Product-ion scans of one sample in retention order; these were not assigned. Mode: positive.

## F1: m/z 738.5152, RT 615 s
m/z 95.087 intensity 5
m/z 121.100 intensity 9
m/z 123.114 intensity 5
m/z 263.236 intensity 5
m/z 335.258 intensity 5
m/z 338.281 intensity 4
m/z 597.487 intensity 100
m/z 598.491 intensity 55
m/z 599.492 intensity 8

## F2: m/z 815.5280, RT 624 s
m/z 369.254 intensity 1
m/z 370.246 intensity 1
m/z 377.266 intensity 5
m/z 378.270 intensity 2
m/z 461.257 intensity 3
m/z 745.443 intensity 1
m/z 815.528 intensity 100

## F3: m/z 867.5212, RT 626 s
m/z 519.290 intensity 4
m/z 521.305 intensity 8
m/z 799.534 intensity 100
m/z 800.535 intensity 67
m/z 801.536 intensity 17
m/z 802.537 intensity 3
m/z 821.513 intensity 3

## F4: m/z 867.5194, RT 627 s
m/z 519.292 intensity 5
m/z 521.307 intensity 5
m/z 799.533 intensity 100
m/z 800.535 intensity 64
m/z 801.541 intensity 13
m/z 802.545 intensity 4
m/z 821.509 intensity 6

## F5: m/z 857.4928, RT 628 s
m/z 519.288 intensity 7
m/z 521.313 intensity 4
m/z 799.534 intensity 100
m/z 800.443 intensity 3
m/z 800.536 intensity 58
m/z 801.543 intensity 11
m/z 802.545 intensity 3

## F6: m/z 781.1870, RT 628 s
m/z 184.073 intensity 17
m/z 216.925 intensity 2
m/z 299.065 intensity 2
m/z 300.063 intensity 2
m/z 335.256 intensity 3
m/z 337.268 intensity 3
m/z 355.072 intensity 3
m/z 357.067 intensity 4
m/z 651.452 intensity 3
m/z 652.467 intensity 3
m/z 779.546 intensity 2
m/z 781.187 intensity 100

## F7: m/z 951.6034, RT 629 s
m/z 342.771 intensity 5
m/z 781.196 intensity 10
m/z 782.190 intensity 8
m/z 951.600 intensity 100

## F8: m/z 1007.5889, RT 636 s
m/z 769.475 intensity 5
m/z 837.515 intensity 5
m/z 838.506 intensity 6
m/z 939.601 intensity 100
m/z 940.608 intensity 57
m/z 941.606 intensity 19
m/z 942.614 intensity 6

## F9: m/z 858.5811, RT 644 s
m/z 521.311 intensity 8
m/z 522.307 intensity 6
m/z 801.549 intensity 100
m/z 802.559 intensity 46
m/z 803.559 intensity 22
m/z 858.582 intensity 19

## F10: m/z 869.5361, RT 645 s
m/z 521.309 intensity 11
m/z 522.313 intensity 3
m/z 801.549 intensity 100
m/z 802.551 intensity 58
m/z 803.554 intensity 15
m/z 804.557 intensity 4
m/z 823.526 intensity 3

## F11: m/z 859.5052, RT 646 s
m/z 521.307 intensity 6
m/z 801.548 intensity 100
m/z 802.551 intensity 54
m/z 803.557 intensity 12

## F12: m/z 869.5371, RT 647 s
m/z 521.311 intensity 10
m/z 801.549 intensity 100
m/z 802.550 intensity 61
m/z 803.559 intensity 13

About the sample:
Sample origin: Solanum lycopersicum
Mass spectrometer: maXis
Method: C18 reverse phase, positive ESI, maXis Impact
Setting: Grocery store
Extract: ethanol-water (19:1)
Treatment: fresh
Material: tomato fruit
Strain: cherry tomato
Organic: yes
Project: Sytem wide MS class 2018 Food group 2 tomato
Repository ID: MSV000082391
